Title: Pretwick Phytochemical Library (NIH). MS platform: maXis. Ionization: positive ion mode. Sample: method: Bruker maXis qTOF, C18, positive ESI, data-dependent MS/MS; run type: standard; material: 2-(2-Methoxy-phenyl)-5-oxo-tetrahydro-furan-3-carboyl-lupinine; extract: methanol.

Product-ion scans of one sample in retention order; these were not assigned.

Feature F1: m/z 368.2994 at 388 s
m=101.0602 i=45
m=107.0878 i=35
m=120.1204 i=29
m=122.9548 i=48
m=129.0715 i=37
m=139.0736 i=51
m=142.1644 i=33
m=152.0637 i=47
m=156.1700 i=30
m=185.0303 i=48
m=209.0192 i=52
m=249.0530 i=37
m=254.2778 i=36
m=254.2871 i=31
m=256.3012 i=100
m=257.3009 i=32
m=271.1573 i=40
m=293.1645 i=30
m=299.9196 i=49
m=302.1537 i=39
m=320.0836 i=33
m=325.3285 i=47

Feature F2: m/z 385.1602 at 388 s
m=118.0826 i=82
m=119.0818 i=59
m=120.9656 i=67
m=151.1398 i=51
m=194.0693 i=16
m=212.8230 i=49
m=216.9776 i=29
m=234.9852 i=73
m=283.2581 i=75
m=316.1292 i=98
m=318.2702 i=67
m=323.1031 i=100
m=324.2346 i=47
m=325.3393 i=65
m=379.3113 i=71

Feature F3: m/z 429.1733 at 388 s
m=133.0312 i=70
m=157.0816 i=60
m=173.0953 i=38
m=219.0435 i=100
m=236.0389 i=9
m=255.7610 i=9
m=272.0232 i=81
m=292.0713 i=92
m=311.2893 i=81
m=312.2944 i=68
m=351.7108 i=9
m=377.2481 i=94
m=424.7705 i=28
m=427.2517 i=83

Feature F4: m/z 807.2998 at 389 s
m=161.9885 i=3
m=291.1981 i=3
m=293.1669 i=8
m=297.2336 i=6
m=298.2399 i=3
m=371.1559 i=3
m=383.9848 i=4
m=427.3628 i=4
m=489.2400 i=3
m=497.8309 i=3
m=537.3019 i=3
m=537.3935 i=100
m=538.3958 i=43
m=539.3893 i=14
m=563.3622 i=3

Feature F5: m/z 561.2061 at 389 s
m=186.1365 i=16
m=191.0534 i=17
m=195.9787 i=16
m=210.0695 i=18
m=213.0263 i=15
m=218.0813 i=18
m=225.8378 i=17
m=236.1245 i=20
m=243.9409 i=16
m=254.0910 i=15
m=260.1546 i=19
m=290.1326 i=16
m=293.1760 i=100
m=294.1808 i=18
m=358.2051 i=18
m=418.8965 i=21
m=471.9281 i=26
m=487.3226 i=16
m=510.4189 i=19
m=513.4630 i=17
m=516.2946 i=18
m=525.8487 i=18

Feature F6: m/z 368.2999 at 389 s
m=95.0926 i=40
m=104.0613 i=44
m=105.0681 i=100
m=111.0283 i=33
m=133.0978 i=31
m=137.0974 i=56
m=191.1057 i=30
m=199.0443 i=38
m=202.1733 i=35
m=215.0266 i=44
m=254.2751 i=24
m=256.3042 i=81
m=257.3022 i=39
m=293.1781 i=49
m=302.9880 i=30
m=323.2211 i=34
m=324.3313 i=57
m=325.3304 i=42
m=333.2049 i=49
m=336.3184 i=57
m=353.1679 i=43
m=365.1468 i=27

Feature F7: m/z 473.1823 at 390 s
m=136.1203 i=80
m=147.9709 i=65
m=151.0737 i=78
m=153.0568 i=76
m=161.0551 i=75
m=163.0897 i=76
m=175.1200 i=60
m=179.0849 i=98
m=185.1386 i=75
m=207.0700 i=67
m=216.1868 i=55
m=226.9638 i=100
m=241.0123 i=91
m=283.2581 i=95
m=288.0211 i=62
m=368.2065 i=65
m=409.5035 i=60
m=415.1695 i=85
m=415.3033 i=71
m=427.8484 i=64
m=463.2433 i=93
m=467.2744 i=80

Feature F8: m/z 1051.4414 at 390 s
m=537.3945 i=100
m=538.3969 i=40
m=539.3953 i=10

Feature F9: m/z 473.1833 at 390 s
m=113.9816 i=88
m=118.1410 i=70
m=137.0671 i=70
m=152.0759 i=77
m=197.0836 i=100
m=225.8977 i=86
m=263.3229 i=79
m=285.9476 i=54
m=296.8049 i=61
m=305.1606 i=60
m=363.1946 i=65
m=368.2949 i=60
m=371.1575 i=63
m=372.9387 i=72
m=392.7153 i=72
m=415.1979 i=61
m=421.3319 i=58
m=443.4799 i=67
m=467.6789 i=77
m=469.1219 i=54
m=470.2779 i=67
m=471.5088 i=60

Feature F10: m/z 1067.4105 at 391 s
m=149.0186 i=13
m=277.0753 i=12
m=286.9075 i=15
m=346.7344 i=12
m=348.8612 i=13
m=371.1679 i=35
m=372.1627 i=10
m=373.1386 i=12
m=383.1740 i=12
m=385.1674 i=10
m=405.1613 i=12
m=408.1876 i=10
m=476.5749 i=12
m=521.2629 i=12
m=537.3928 i=27
m=548.1141 i=10
m=553.3698 i=100
m=554.3640 i=38
m=555.3635 i=21
m=840.6921 i=10
m=865.4139 i=10
m=925.0985 i=11

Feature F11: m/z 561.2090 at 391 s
m=133.9832 i=40
m=161.0677 i=40
m=189.0696 i=46
m=200.1493 i=45
m=230.9813 i=55
m=243.9472 i=45
m=284.1566 i=57
m=293.1883 i=45
m=295.1921 i=45
m=296.9249 i=45
m=305.1676 i=44
m=307.3165 i=62
m=342.8724 i=43
m=356.0350 i=49
m=371.1460 i=44
m=386.2149 i=39
m=388.1692 i=42
m=438.8523 i=46
m=485.2072 i=39
m=525.3558 i=51
m=525.8624 i=100
m=559.3856 i=43

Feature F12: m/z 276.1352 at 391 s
m=149.0186 i=100
m=167.0788 i=45
m=175.9401 i=33
m=194.0111 i=62
m=210.9284 i=5
m=232.1200 i=23
m=261.1378 i=58

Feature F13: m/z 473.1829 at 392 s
m=105.0482 i=62
m=133.0610 i=54
m=151.0810 i=50
m=156.9444 i=46
m=161.0620 i=100
m=164.0748 i=53
m=179.0370 i=57
m=215.0878 i=57
m=215.1375 i=47
m=225.0728 i=68
m=259.7662 i=79
m=285.0765 i=50
m=294.0856 i=49
m=314.1788 i=53
m=333.2448 i=53
m=360.1325 i=62
m=371.1586 i=47
m=392.2972 i=57
m=394.2312 i=49
m=417.5126 i=55
m=439.4611 i=50
m=443.3331 i=51

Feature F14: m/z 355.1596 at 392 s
m=105.0707 i=100
m=152.0857 i=65
m=155.1023 i=80
m=167.0633 i=96
m=183.1104 i=71
m=198.0991 i=94
m=323.2801 i=10
m=353.1641 i=65
m=353.3549 i=59

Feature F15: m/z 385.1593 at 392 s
m=125.0615 i=48
m=137.0647 i=22
m=153.0527 i=50
m=160.0614 i=17
m=178.8932 i=17
m=181.0553 i=100
m=200.9300 i=20
m=204.1618 i=21
m=230.9419 i=18
m=261.7717 i=24
m=275.2429 i=15
m=284.2639 i=19
m=311.2787 i=29
m=325.6839 i=24
m=358.3143 i=21
m=359.9285 i=16
m=360.6954 i=27
m=370.1266 i=23
m=379.2337 i=35
m=382.2551 i=29
m=383.3960 i=22
m=385.1634 i=18

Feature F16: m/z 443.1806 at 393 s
m=149.0914 i=38
m=159.8701 i=49
m=165.0870 i=29
m=166.0936 i=47
m=181.1201 i=42
m=185.1250 i=35
m=195.9870 i=33
m=197.1609 i=66
m=201.1247 i=39
m=205.0960 i=52
m=219.0523 i=50
m=232.1048 i=34
m=237.1011 i=40
m=253.1781 i=39
m=311.2882 i=100
m=312.2983 i=83
m=323.7830 i=35
m=351.2517 i=57
m=374.2234 i=35
m=376.2517 i=35
m=401.1770 i=42
m=441.3156 i=30

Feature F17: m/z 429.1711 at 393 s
m=127.1454 i=38
m=166.0924 i=49
m=225.1683 i=7
m=234.9943 i=42
m=265.0924 i=43
m=271.1736 i=64
m=281.7527 i=20
m=282.0434 i=62
m=282.1537 i=41
m=290.1359 i=59
m=310.2471 i=43
m=311.2881 i=100
m=312.2978 i=59
m=312.7059 i=29
m=313.3080 i=52
m=314.7223 i=35
m=317.1101 i=64
m=325.1166 i=51
m=348.6529 i=41
m=370.2760 i=39
m=427.2474 i=36

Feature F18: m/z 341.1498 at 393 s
m=106.0850 i=54
m=119.0795 i=100
m=129.0692 i=53
m=162.0898 i=71
m=164.9657 i=71
m=203.0458 i=58
m=206.8981 i=78
m=216.9801 i=76
m=242.8014 i=56
m=270.9442 i=30
m=290.9026 i=81
m=296.2838 i=54
m=299.9504 i=68
m=304.0351 i=56
m=311.1593 i=61
m=339.1236 i=32

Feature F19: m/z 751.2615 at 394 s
m=224.8220 i=26
m=236.1673 i=26
m=304.0073 i=27
m=318.0535 i=24
m=343.2188 i=27
m=391.2651 i=28
m=403.2485 i=29
m=419.1816 i=31
m=429.2204 i=26
m=469.9541 i=29
m=473.4034 i=25
m=519.1202 i=24
m=533.0797 i=31
m=538.4280 i=28
m=640.8297 i=24
m=695.3687 i=24
m=698.0847 i=25
m=709.3685 i=100
m=710.3835 i=69
m=711.3881 i=43
m=712.3830 i=44
m=720.9755 i=24

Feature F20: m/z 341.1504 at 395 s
m=102.8688 i=22
m=110.9771 i=34
m=111.0786 i=60
m=119.0860 i=44
m=135.0843 i=48
m=144.9660 i=86
m=173.9420 i=23
m=174.0023 i=36
m=200.0422 i=17
m=222.1145 i=48
m=229.2542 i=32
m=234.9951 i=100
m=236.9999 i=31
m=245.1297 i=33
m=262.1839 i=52
m=305.0526 i=60

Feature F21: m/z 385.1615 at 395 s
m=100.8721 i=81
m=107.0527 i=46
m=109.0615 i=60
m=118.0955 i=48
m=125.0602 i=76
m=128.1437 i=87
m=135.0426 i=56
m=137.0670 i=41
m=153.0542 i=49
m=181.0397 i=65
m=182.0561 i=86
m=265.0794 i=76
m=284.2704 i=100
m=309.2068 i=57
m=325.3238 i=68
m=339.0831 i=90
m=341.1901 i=71
m=371.4180 i=19
m=382.6947 i=19

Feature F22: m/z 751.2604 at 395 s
m=107.9751 i=30
m=239.0972 i=30
m=240.9596 i=28
m=241.1450 i=28
m=310.2050 i=31
m=340.8409 i=34
m=341.2673 i=30
m=395.2393 i=27
m=447.1640 i=26
m=478.2222 i=25
m=521.2149 i=24
m=566.2756 i=24
m=600.3914 i=32
m=643.8862 i=24
m=644.9473 i=24
m=689.0065 i=28
m=693.3618 i=34
m=709.3661 i=41
m=709.4466 i=29
m=710.3904 i=100
m=711.3643 i=71
m=725.8841 i=28

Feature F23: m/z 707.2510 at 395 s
m=175.9532 i=73
m=238.9895 i=67
m=240.0583 i=69
m=272.0099 i=100
m=355.2856 i=94
m=434.4976 i=88
m=493.1213 i=78
m=515.2501 i=69
m=525.2851 i=96
m=537.3921 i=67
m=538.3813 i=67
m=551.2214 i=76
m=565.0732 i=88
m=568.9547 i=73
m=581.4462 i=73
m=602.2948 i=67
m=620.2648 i=67
m=659.0188 i=73
m=690.2661 i=69
m=702.2079 i=71
m=705.4501 i=69
m=705.5082 i=80

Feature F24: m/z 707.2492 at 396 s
m=182.9298 i=55
m=191.0230 i=71
m=226.9516 i=93
m=243.1270 i=53
m=275.8969 i=44
m=294.1873 i=51
m=331.1950 i=45
m=355.2843 i=49
m=366.9247 i=46
m=370.7393 i=52
m=421.2375 i=47
m=424.7414 i=49
m=460.3432 i=49
m=469.1129 i=59
m=532.3030 i=55
m=537.3911 i=100
m=538.4005 i=41
m=595.3342 i=43
m=609.0098 i=52
m=642.9117 i=41
m=678.3849 i=40
m=704.3611 i=43

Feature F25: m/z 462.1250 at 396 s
m=162.1378 i=38
m=167.1044 i=43
m=175.1093 i=43
m=181.1245 i=64
m=207.9930 i=43
m=208.1294 i=100
m=221.1100 i=50
m=226.1442 i=41
m=232.0925 i=56
m=248.1273 i=54
m=266.1432 i=51
m=301.0025 i=44
m=345.1793 i=43
m=350.1594 i=63
m=376.2472 i=39
m=378.1683 i=39
m=395.7577 i=52
m=400.2707 i=40
m=401.2524 i=48
m=402.2571 i=79
m=403.1883 i=38
m=460.2634 i=50

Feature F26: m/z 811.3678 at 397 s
m=203.0655 i=5
m=226.9516 i=6
m=232.9332 i=5
m=237.8063 i=4
m=239.1279 i=5
m=296.1090 i=4
m=297.2386 i=38
m=298.2418 i=8
m=300.2364 i=5
m=322.8774 i=6
m=366.1664 i=5
m=376.0928 i=6
m=462.2881 i=5
m=525.8893 i=5
m=532.1836 i=5
m=535.0386 i=7
m=537.3893 i=100
m=537.4560 i=5
m=538.3967 i=52
m=539.3883 i=13
m=540.3810 i=5
m=540.4335 i=6

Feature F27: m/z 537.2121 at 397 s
m=111.0804 i=96
m=129.9886 i=93
m=135.0009 i=79
m=138.0929 i=77
m=144.9632 i=82
m=145.0940 i=82
m=153.0023 i=88
m=157.1312 i=88
m=175.1144 i=82
m=216.8629 i=91
m=216.9846 i=100
m=236.9904 i=79
m=283.2543 i=79
m=293.1844 i=89
m=308.1749 i=84
m=339.1451 i=86
m=355.8316 i=91
m=360.0677 i=80
m=379.0239 i=89
m=391.8395 i=88
m=489.2876 i=82
m=501.5404 i=82

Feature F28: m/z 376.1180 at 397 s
m=108.0453 i=47
m=121.1034 i=64
m=136.1110 i=52
m=137.0971 i=54
m=141.0802 i=59
m=147.0086 i=46
m=160.1116 i=48
m=163.1021 i=56
m=164.1000 i=100
m=174.0153 i=42
m=182.1150 i=83
m=193.0085 i=48
m=203.0965 i=37
m=204.0986 i=59
m=205.1011 i=43
m=210.8904 i=68
m=264.1217 i=91
m=290.1287 i=41
m=306.1169 i=44
m=312.3009 i=49
m=316.2226 i=58
m=327.3521 i=51

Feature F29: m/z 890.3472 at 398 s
m=162.9674 i=3
m=264.1193 i=9
m=316.2223 i=3
m=376.2441 i=100
m=377.2476 i=28
m=378.2473 i=8
m=537.3921 i=25
m=538.3982 i=11
m=539.3950 i=10

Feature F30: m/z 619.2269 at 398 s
m=142.0630 i=28
m=150.1063 i=31
m=156.9442 i=33
m=170.9299 i=29
m=196.9380 i=31
m=240.9569 i=87
m=245.1107 i=33
m=301.8938 i=31
m=308.9370 i=33
m=333.1244 i=32
m=376.2413 i=40
m=409.1431 i=87
m=412.1168 i=30
m=436.2205 i=31
m=437.2290 i=42
m=438.2484 i=30
m=537.3954 i=100
m=538.4008 i=44
m=542.9255 i=33
m=577.3215 i=91
m=578.3481 i=42
m=617.4420 i=33

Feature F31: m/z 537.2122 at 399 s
m=125.0556 i=45
m=145.0174 i=41
m=147.8472 i=40
m=156.1001 i=51
m=172.8071 i=50
m=183.1185 i=40
m=208.1250 i=38
m=234.9967 i=45
m=235.1252 i=41
m=265.0824 i=37
m=293.1675 i=40
m=318.8097 i=37
m=332.2025 i=38
m=348.9128 i=58
m=361.0770 i=45
m=368.8256 i=38
m=369.1987 i=100
m=417.3577 i=58
m=451.8380 i=46
m=529.4460 i=48
m=534.3987 i=45
m=535.3792 i=44

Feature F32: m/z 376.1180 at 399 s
m=109.1030 i=61
m=123.1180 i=68
m=136.1086 i=59
m=143.0802 i=71
m=155.0773 i=46
m=164.1077 i=73
m=167.0889 i=82
m=174.0232 i=82
m=182.1151 i=54
m=184.8730 i=75
m=193.0086 i=52
m=201.1358 i=80
m=203.0909 i=79
m=230.1167 i=70
m=262.1096 i=80
m=264.1196 i=100
m=316.2173 i=29
m=316.2527 i=57
m=326.9887 i=70

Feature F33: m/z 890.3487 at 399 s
m=122.1548 i=8
m=137.0972 i=10
m=164.1103 i=16
m=263.1579 i=9
m=287.8519 i=10
m=303.2891 i=8
m=314.1891 i=9
m=316.2259 i=17
m=329.2419 i=16
m=365.0284 i=10
m=375.2442 i=9
m=376.2458 i=100
m=377.2417 i=40
m=379.2604 i=8
m=410.2484 i=9
m=453.2691 i=13
m=490.7505 i=8
m=537.3907 i=52
m=537.5688 i=8
m=538.4008 i=9
m=539.3984 i=8
m=659.4272 i=11

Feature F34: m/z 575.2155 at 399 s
m=186.8919 i=25
m=188.9460 i=29
m=213.8925 i=19
m=221.0774 i=20
m=240.9566 i=100
m=240.9787 i=21
m=241.0645 i=20
m=265.0727 i=22
m=330.3515 i=20
m=350.0736 i=21
m=371.1489 i=21
m=387.3221 i=20
m=405.2163 i=19
m=410.1678 i=19
m=454.7236 i=21
m=467.3814 i=22
m=469.8674 i=22
m=490.1335 i=19
m=497.1599 i=27
m=512.3535 i=22
m=517.2032 i=19
m=573.6781 i=19

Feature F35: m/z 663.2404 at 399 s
m=134.9986 i=73
m=158.9678 i=81
m=170.1099 i=42
m=226.9456 i=50
m=232.9938 i=86
m=243.9469 i=37
m=280.8745 i=58
m=307.1801 i=48
m=322.8272 i=63
m=331.1297 i=60
m=339.1819 i=50
m=363.1524 i=76
m=377.2322 i=56
m=425.2377 i=100
m=426.2068 i=77
m=495.2580 i=47
m=501.3579 i=73
m=536.5265 i=61
m=576.3651 i=56
m=585.2963 i=37
m=599.3917 i=66
m=618.6149 i=58

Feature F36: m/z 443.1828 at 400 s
m=135.8394 i=47
m=155.0996 i=46
m=156.9467 i=44
m=160.9766 i=52
m=213.8198 i=49
m=216.9920 i=38
m=223.1448 i=36
m=247.9545 i=34
m=263.1708 i=18
m=285.2610 i=11
m=312.3010 i=100
m=313.2831 i=38
m=323.7147 i=60
m=373.7458 i=39
m=374.2307 i=43
m=385.8039 i=32

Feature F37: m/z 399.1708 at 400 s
m=112.1361 i=9
m=145.0677 i=55
m=162.0972 i=100
m=170.1254 i=53
m=174.9565 i=31
m=266.1853 i=53
m=296.3007 i=87
m=320.1326 i=80
m=325.2132 i=38
m=347.2789 i=62
m=381.1232 i=27
m=396.0309 i=35
m=397.2953 i=71
m=397.4143 i=62

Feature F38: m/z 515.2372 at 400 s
m=104.9976 i=15
m=107.9691 i=7
m=115.0216 i=49
m=115.1405 i=9
m=116.0274 i=7
m=117.0201 i=7
m=128.0764 i=10
m=133.0320 i=19
m=134.0387 i=10
m=140.9105 i=7
m=143.0169 i=100
m=143.0448 i=9
m=143.1853 i=7
m=144.0186 i=16
m=145.0103 i=29
m=161.0276 i=22
m=162.0326 i=15
m=195.9539 i=7
m=257.1588 i=9
m=423.3161 i=8
m=457.2790 i=7
m=504.1304 i=9

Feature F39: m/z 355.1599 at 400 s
m=97.0983 i=79
m=117.0685 i=87
m=137.1185 i=62
m=165.0298 i=100
m=183.1025 i=73
m=195.1190 i=77
m=199.0164 i=73
m=201.1363 i=67
m=248.1432 i=10
m=260.1516 i=87
m=268.7835 i=71
m=315.1925 i=71

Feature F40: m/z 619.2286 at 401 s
m=162.9400 i=20
m=168.9350 i=22
m=187.9464 i=22
m=196.9470 i=21
m=197.8390 i=28
m=222.9512 i=24
m=240.9572 i=100
m=242.9539 i=58
m=343.1787 i=22
m=403.1732 i=27
m=409.1393 i=41
m=410.1360 i=17
m=411.1569 i=24
m=412.1301 i=18
m=413.7923 i=27
m=414.1973 i=20
m=433.2215 i=21
m=537.3960 i=28
m=579.3204 i=48
m=581.3246 i=23
m=584.7922 i=22
m=609.3058 i=20

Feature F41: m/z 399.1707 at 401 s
m=105.0321 i=89
m=152.9019 i=98
m=157.1117 i=83
m=189.0233 i=83
m=203.8921 i=55
m=267.2586 i=100
m=276.0132 i=57
m=283.2618 i=70
m=308.7700 i=62
m=333.1871 i=66
m=340.2061 i=94
m=341.2568 i=85
m=380.3823 i=87
m=381.2329 i=45
m=384.3285 i=66

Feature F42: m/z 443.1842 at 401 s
m=107.0508 i=95
m=116.9328 i=23
m=151.9804 i=100
m=163.1077 i=88
m=170.9706 i=55
m=177.1673 i=46
m=190.1277 i=50
m=191.0977 i=75
m=206.0176 i=50
m=209.1288 i=88
m=228.1449 i=68
m=281.2422 i=86
m=290.8012 i=46
m=295.8562 i=45
m=296.1986 i=73
m=311.2897 i=70
m=312.0697 i=30
m=325.3109 i=84
m=335.2647 i=25
m=357.2570 i=79
m=364.8392 i=25
m=441.2827 i=52

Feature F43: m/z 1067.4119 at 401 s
m=133.9857 i=14
m=293.6932 i=12
m=313.1901 i=13
m=343.2488 i=16
m=357.1479 i=14
m=363.0509 i=12
m=388.1578 i=12
m=418.8644 i=12
m=439.1280 i=16
m=487.7758 i=16
m=502.3356 i=12
m=540.0834 i=16
m=548.8232 i=12
m=553.3710 i=100
m=553.6971 i=13
m=554.3741 i=29
m=555.3510 i=12
m=556.3765 i=14
m=628.3368 i=16
m=643.8571 i=13
m=865.4266 i=14
m=999.5066 i=12

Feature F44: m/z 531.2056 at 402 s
m=105.0056 i=69
m=115.0339 i=100
m=140.1391 i=69
m=175.0361 i=82
m=178.1304 i=64
m=184.0951 i=82
m=219.0557 i=82
m=222.2189 i=75
m=235.0070 i=90
m=265.8745 i=82
m=267.0311 i=66
m=283.2587 i=84
m=300.1993 i=66
m=336.2898 i=80
m=349.1898 i=82
m=350.1529 i=64
m=358.0702 i=85
m=360.0615 i=80
m=402.2732 i=92
m=487.5520 i=84
m=515.3237 i=67
m=529.3115 i=93

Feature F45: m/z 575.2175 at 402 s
m=184.8953 i=55
m=189.1220 i=51
m=200.1075 i=49
m=242.9462 i=56
m=251.0803 i=52
m=253.8188 i=68
m=264.9245 i=55
m=291.1035 i=62
m=335.3670 i=65
m=393.1895 i=80
m=404.2022 i=74
m=411.4604 i=60
m=432.4682 i=56
m=461.1946 i=62
m=464.2203 i=100
m=500.1214 i=83
m=502.4787 i=48
m=516.3588 i=55
m=528.3948 i=48
m=541.3565 i=64
m=557.1027 i=53
m=567.4237 i=49

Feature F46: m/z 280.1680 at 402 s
m=107.0880 i=31
m=109.1003 i=100
m=111.1208 i=59
m=121.1060 i=51
m=133.1118 i=57
m=135.1147 i=36
m=137.1302 i=47
m=144.9532 i=26
m=144.9915 i=33
m=147.1129 i=28
m=149.0152 i=34
m=149.0210 i=18
m=149.0387 i=64
m=158.8755 i=6
m=162.1332 i=43
m=184.1113 i=51
m=197.0449 i=64
m=202.0378 i=34
m=245.2207 i=53
m=249.1665 i=11

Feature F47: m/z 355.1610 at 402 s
m=105.0668 i=98
m=136.1160 i=94
m=137.1046 i=100
m=153.9695 i=25
m=194.9968 i=35
m=295.1482 i=69
m=298.0858 i=63
m=307.9489 i=84

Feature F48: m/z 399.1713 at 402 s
m=113.0975 i=60
m=122.0980 i=59
m=133.9950 i=100
m=158.1138 i=62
m=199.9639 i=86
m=238.1386 i=71
m=283.2603 i=54
m=287.1239 i=48
m=302.2062 i=35
m=307.1880 i=48
m=310.3109 i=63
m=311.2899 i=40
m=347.9257 i=83
m=374.1357 i=78
m=377.8057 i=41
m=379.0911 i=35
m=395.6836 i=63

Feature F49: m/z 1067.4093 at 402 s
m=181.9465 i=19
m=216.9194 i=8
m=308.9241 i=11
m=313.1749 i=9
m=376.9474 i=9
m=382.1197 i=8
m=385.1603 i=10
m=439.4662 i=9
m=442.2410 i=10
m=457.3134 i=8
m=471.1683 i=8
m=504.2469 i=8
m=537.3961 i=28
m=538.4153 i=10
m=551.1321 i=13
m=552.4153 i=15
m=553.3657 i=100
m=554.2549 i=9
m=554.3777 i=58
m=555.3678 i=27
m=556.2011 i=13
m=556.3884 i=8

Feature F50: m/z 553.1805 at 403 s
m=136.0068 i=69
m=141.0807 i=60
m=153.0939 i=60
m=155.9986 i=62
m=158.1037 i=69
m=158.9557 i=85
m=195.0995 i=80
m=214.1551 i=71
m=217.1274 i=84
m=233.0521 i=69
m=239.1284 i=67
m=268.8553 i=85
m=281.1621 i=65
m=283.8349 i=89
m=288.1228 i=75
m=289.1981 i=67
m=306.1283 i=60
m=447.3027 i=67
m=453.3422 i=58
m=469.3251 i=75
m=529.3740 i=76
m=546.3596 i=100

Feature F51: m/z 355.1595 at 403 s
m=109.1012 i=67
m=119.0884 i=100
m=120.9942 i=26
m=130.0752 i=88
m=133.0658 i=53
m=137.0928 i=82
m=137.1115 i=79
m=155.0356 i=54
m=155.1075 i=58
m=159.1188 i=77
m=183.0975 i=93
m=192.1225 i=70
m=200.1186 i=51
m=242.8576 i=96
m=353.1796 i=77

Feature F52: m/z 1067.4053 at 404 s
m=219.0585 i=21
m=223.0413 i=16
m=226.9507 i=14
m=313.1711 i=14
m=330.1787 i=14
m=379.6646 i=14
m=379.9632 i=16
m=385.1718 i=14
m=397.8638 i=14
m=514.4382 i=15
m=537.3959 i=17
m=538.4106 i=23
m=539.3806 i=16
m=551.4131 i=56
m=553.3682 i=100
m=554.3621 i=21
m=555.3746 i=19
m=556.3591 i=14
m=641.9647 i=17
m=798.3636 i=20
m=813.1255 i=15
m=1064.5093 i=14

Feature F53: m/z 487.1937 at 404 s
m=116.0779 i=65
m=122.1024 i=73
m=141.0594 i=100
m=149.1914 i=79
m=194.1029 i=58
m=262.1201 i=71
m=273.8254 i=56
m=305.1627 i=71
m=334.9807 i=69
m=383.1435 i=65
m=385.1758 i=65
m=389.2332 i=71
m=390.2587 i=58
m=399.1711 i=100
m=400.1937 i=71
m=402.2707 i=67
m=420.4466 i=81
m=455.6718 i=75
m=461.0620 i=81
m=483.9724 i=71
m=484.3097 i=63
m=485.3478 i=79

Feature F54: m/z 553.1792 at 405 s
m=136.9368 i=44
m=139.0409 i=72
m=146.0599 i=100
m=154.0559 i=61
m=157.1293 i=80
m=171.1242 i=64
m=174.1314 i=48
m=177.1462 i=54
m=213.1196 i=71
m=243.1493 i=56
m=247.9239 i=54
m=270.1133 i=49
m=283.2720 i=62
m=287.1170 i=80
m=292.1299 i=51
m=308.1482 i=75
m=309.1760 i=84
m=388.2365 i=69
m=389.2410 i=67
m=505.3352 i=59
m=525.3978 i=95
m=551.6246 i=61

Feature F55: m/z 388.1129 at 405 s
m=105.0668 i=26
m=111.0390 i=20
m=121.0991 i=31
m=125.0649 i=20
m=134.0894 i=43
m=135.1008 i=29
m=148.1109 i=38
m=149.0977 i=95
m=150.1013 i=23
m=158.0999 i=23
m=161.0857 i=26
m=167.1039 i=33
m=168.1071 i=22
m=176.1059 i=100
m=189.0891 i=27
m=216.0992 i=20
m=221.8570 i=22
m=270.7318 i=20
m=276.1200 i=87
m=277.1144 i=29
m=277.1363 i=27
m=296.3118 i=21

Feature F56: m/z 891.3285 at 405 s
m=197.0141 i=10
m=226.9612 i=14
m=227.9638 i=13
m=264.9374 i=13
m=317.1638 i=10
m=319.2585 i=12
m=371.1657 i=14
m=376.0745 i=10
m=377.2371 i=10
m=385.1712 i=11
m=396.0993 i=11
m=434.7890 i=10
m=445.0244 i=10
m=469.9205 i=11
m=528.4451 i=10
m=536.3575 i=12
m=537.2124 i=12
m=537.3904 i=100
m=538.3925 i=31
m=539.3768 i=19
m=589.7216 i=12
m=889.5334 i=10

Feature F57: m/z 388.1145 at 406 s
m=105.0680 i=18
m=107.0527 i=13
m=120.0765 i=24
m=121.1027 i=44
m=122.1023 i=15
m=123.1182 i=14
m=131.0842 i=21
m=135.0979 i=14
m=148.1109 i=45
m=149.0977 i=32
m=149.1180 i=16
m=158.0946 i=18
m=167.1041 i=51
m=169.0373 i=13
m=176.1039 i=47
m=177.1113 i=25
m=194.1177 i=76
m=216.0975 i=38
m=276.1209 i=100
m=277.1220 i=16
m=328.2227 i=16
m=383.8944 i=14

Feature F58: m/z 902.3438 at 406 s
m=176.1056 i=4
m=194.1173 i=5
m=276.1194 i=5
m=388.2455 i=100
m=389.2482 i=24
m=390.2527 i=5
m=537.3931 i=21
m=538.3984 i=8

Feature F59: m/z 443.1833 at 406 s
m=174.2180 i=9
m=200.9613 i=75
m=201.8566 i=75
m=209.1287 i=62
m=239.1837 i=64
m=264.1441 i=100
m=267.1902 i=47
m=311.2966 i=25
m=312.3123 i=69
m=314.2321 i=62
m=337.1441 i=60
m=344.9839 i=76
m=372.1707 i=60
m=389.2564 i=51
m=391.1632 i=64
m=401.1456 i=22
m=401.2572 i=44
m=419.0110 i=31
m=434.9589 i=80
m=435.7978 i=64
m=437.2740 i=33

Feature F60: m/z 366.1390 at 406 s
m=95.0473 i=32
m=96.0465 i=49
m=105.0679 i=29
m=106.0684 i=24
m=108.0829 i=24
m=117.0727 i=32
m=118.0676 i=28
m=121.1030 i=77
m=125.0573 i=26
m=132.0964 i=25
m=133.0854 i=45
m=134.0947 i=67
m=135.1007 i=29
m=148.1130 i=83
m=149.0969 i=100
m=158.1061 i=32
m=166.1245 i=36
m=167.1071 i=29
m=176.0828 i=25
m=176.1081 i=71
m=194.1172 i=77
m=212.1293 i=52

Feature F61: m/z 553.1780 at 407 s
m=152.0662 i=94
m=172.0940 i=100
m=174.9780 i=87
m=184.0679 i=52
m=184.0922 i=62
m=189.1300 i=87
m=216.1314 i=81
m=217.0658 i=77
m=269.1196 i=81
m=275.1310 i=71
m=278.1433 i=65
m=311.1632 i=56
m=337.2208 i=63
m=361.2219 i=83
m=371.1616 i=62
m=372.2015 i=100
m=375.0829 i=52
m=388.2307 i=69
m=429.3651 i=52
m=484.2962 i=85
m=550.6254 i=69
m=551.3859 i=54

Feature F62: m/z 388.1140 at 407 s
m=111.0442 i=26
m=119.0708 i=28
m=121.1058 i=33
m=125.0592 i=50
m=134.0994 i=36
m=139.1064 i=27
m=144.0867 i=29
m=146.0957 i=34
m=148.1129 i=67
m=149.0947 i=55
m=150.1211 i=26
m=159.1085 i=27
m=167.1148 i=44
m=176.1051 i=100
m=177.1234 i=26
m=194.1106 i=27
m=195.1214 i=28
m=196.0706 i=29
m=216.0994 i=54
m=276.1183 i=99
m=328.2272 i=34
m=331.2422 i=26

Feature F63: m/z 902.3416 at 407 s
m=176.1070 i=4
m=194.1164 i=5
m=276.1172 i=5
m=385.1767 i=4
m=388.2453 i=100
m=389.2489 i=22
m=390.2510 i=4
m=403.2006 i=4
m=537.3920 i=17
m=538.3974 i=10
m=539.3871 i=4
